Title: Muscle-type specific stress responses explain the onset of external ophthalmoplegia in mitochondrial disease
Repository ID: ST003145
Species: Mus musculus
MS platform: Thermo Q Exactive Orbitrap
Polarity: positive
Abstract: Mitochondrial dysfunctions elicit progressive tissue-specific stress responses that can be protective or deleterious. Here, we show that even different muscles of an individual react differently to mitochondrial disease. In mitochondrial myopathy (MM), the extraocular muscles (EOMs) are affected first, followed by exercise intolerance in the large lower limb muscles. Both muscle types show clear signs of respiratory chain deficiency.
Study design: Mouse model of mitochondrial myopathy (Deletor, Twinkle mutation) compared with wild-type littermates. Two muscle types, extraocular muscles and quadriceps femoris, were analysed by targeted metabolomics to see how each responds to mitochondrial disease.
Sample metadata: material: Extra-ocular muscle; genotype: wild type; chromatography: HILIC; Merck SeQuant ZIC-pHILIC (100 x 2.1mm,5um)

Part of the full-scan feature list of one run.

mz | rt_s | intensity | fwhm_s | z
185.081 | 162 | 9.7e5 | 36 | -
196.118 | 162 | 9.1e5 | 12 | -
182.139 | 162 | 9.1e5 | 13 | -
194.117 | 162 | 8.1e5 | 37 | -
278.160 | 162 | 5.1e5 | 34 | -
196.133 | 162 | 4.8e5 | 20 | -
136.022 | 162 | 3.9e5 | 14 | -
248.185 | 162 | 2.8e5 | 6 | -
292.212 | 163 | 1.7e6 | 16 | -
505.178 | 163 | 1.1e6 | 6 | -
180.102 | 163 | 1.1e6 | 23 | -
137.096 | 163 | 1.0e6 | 20 | -
190.144 | 163 | 7.2e5 | 17 | -
171.138 | 163 | 7.0e5 | 35 | -
173.137 | 163 | 4.8e5 | 17 | -
273.133 | 163 | 4.1e5 | 20 | -
188.092 | 163 | 3.9e5 | 8 | -
333.154 | 163 | 3.9e5 | 9 | -
288.171 | 163 | 3.1e5 | 12 | -
146.117 | 164 | 1.3e6 | 14 | -
204.113 | 164 | 1.0e6 | 9 | -
140.107 | 164 | 1.0e6 | 15 | -
182.081 | 164 | 7.5e5 | 14 | -
182.154 | 164 | 7.2e5 | 14 | -
175.147 | 164 | 6.0e5 | 38 | -
350.181 | 164 | 5.8e5 | 12 | -
343.295 | 164 | 5.7e5 | 10 | -
158.096 | 164 | 4.8e5 | 10 | -
179.070 | 164 | 4.5e5 | 13 | -
122.096 | 164 | 4.4e5 | 16 | -
261.189 | 164 | 3.2e5 | 8 | -
57.070 | 164 | 3.1e5 | 26 | -
216.159 | 165 | 1.8e6 | 31 | -
158.117 | 165 | 1.5e6 | 15 | -
198.149 | 165 | 1.3e6 | 15 | -
196.097 | 165 | 9.7e5 | 22 | -
308.170 | 165 | 6.2e5 | 16 | -
211.144 | 165 | 5.7e5 | 16 | -
160.097 | 165 | 5.5e5 | 21 | -
162.091 | 165 | 4.8e5 | 19 | -
221.128 | 165 | 4.3e5 | 7 | -
129.127 | 166 | 1.2e6 | 10 | -
179.128 | 166 | 1.1e6 | 8 | -
130.123 | 166 | 9.2e5 | 13 | -
159.102 | 166 | 8.8e5 | 12 | -
91.075 | 166 | 8.4e5 | 7 | -
170.081 | 166 | 5.2e5 | 15 | -
203.091 | 166 | 4.9e5 | 28 | -
260.258 | 166 | 4.4e5 | 20 | -
307.175 | 166 | 4.4e5 | 6 | -
170.154 | 166 | 4.4e5 | 13 | -
251.149 | 166 | 4.0e5 | 26 | -
152.107 | 168 | 1.7e6 | 14 | -
248.141 | 168 | 1.6e6 | 7 | -
73.065 | 168 | 1.5e6 | 17 | -
143.107 | 168 | 9.8e5 | 10 | -
238.144 | 168 | 9.2e5 | 28 | -
95.085 | 168 | 6.4e5 | 12 | -
215.978 | 168 | 6.3e5 | 8 | -
141.066 | 168 | 6.1e5 | 7 | -
205.107 | 168 | 5.5e5 | 16 | -
124.087 | 168 | 5.3e5 | 16 | -
134.096 | 168 | 4.8e5 | 9 | -
334.186 | 168 | 4.6e5 | 10 | -
485.234 | 168 | 4.5e5 | 12 | -
56.050 | 168 | 4.4e5 | 83 | -
236.149 | 168 | 4.3e5 | 13 | -
87.044 | 168 | 4.3e5 | 33 | -
226.144 | 168 | 3.9e5 | 23 | -
324.202 | 168 | 3.8e5 | 8 | -
218.102 | 168 | 3.6e5 | 17 | -
196.154 | 168 | 3.6e5 | 19 | -
218.157 | 168 | 2.8e5 | 9 | -
193.157 | 169 | 2.0e6 | 6 | -
220.154 | 169 | 9.4e5 | 8 | -
296.170 | 169 | 8.6e5 | 8 | -
154.081 | 169 | 8.0e5 | 6 | -
217.155 | 169 | 7.3e5 | 6 | -
134.073 | 169 | 6.7e5 | 7 | -
284.207 | 169 | 6.6e5 | 7 | -
197.081 | 169 | 6.1e5 | 34 | -
439.229 | 169 | 6.1e5 | 7 | -
148.076 | 169 | 5.8e5 | 7 | -
233.102 | 169 | 5.3e5 | 9 | -
81.070 | 169 | 5.1e5 | 36 | -
107.070 | 169 | 4.9e5 | 10 | -
228.159 | 169 | 4.4e5 | 26 | -
178.086 | 169 | 4.2e5 | 10 | -
191.877 | 169 | 3.6e5 | 5 | -
264.144 | 169 | 3.5e5 | 8 | -
271.118 | 169 | 3.3e5 | 8 | -
294.191 | 169 | 3.1e5 | 7 | -
177.112 | 170 | 2.2e6 | 6 | -
133.086 | 170 | 2.1e6 | 7 | -
138.091 | 170 | 2.1e6 | 22 | -
151.075 | 170 | 1.6e6 | 6 | -
141.091 | 170 | 1.6e6 | 17 | -
229.155 | 170 | 1.6e6 | 6 | -
89.060 | 170 | 1.6e6 | 20 | -
166.086 | 170 | 1.5e6 | 9 | -
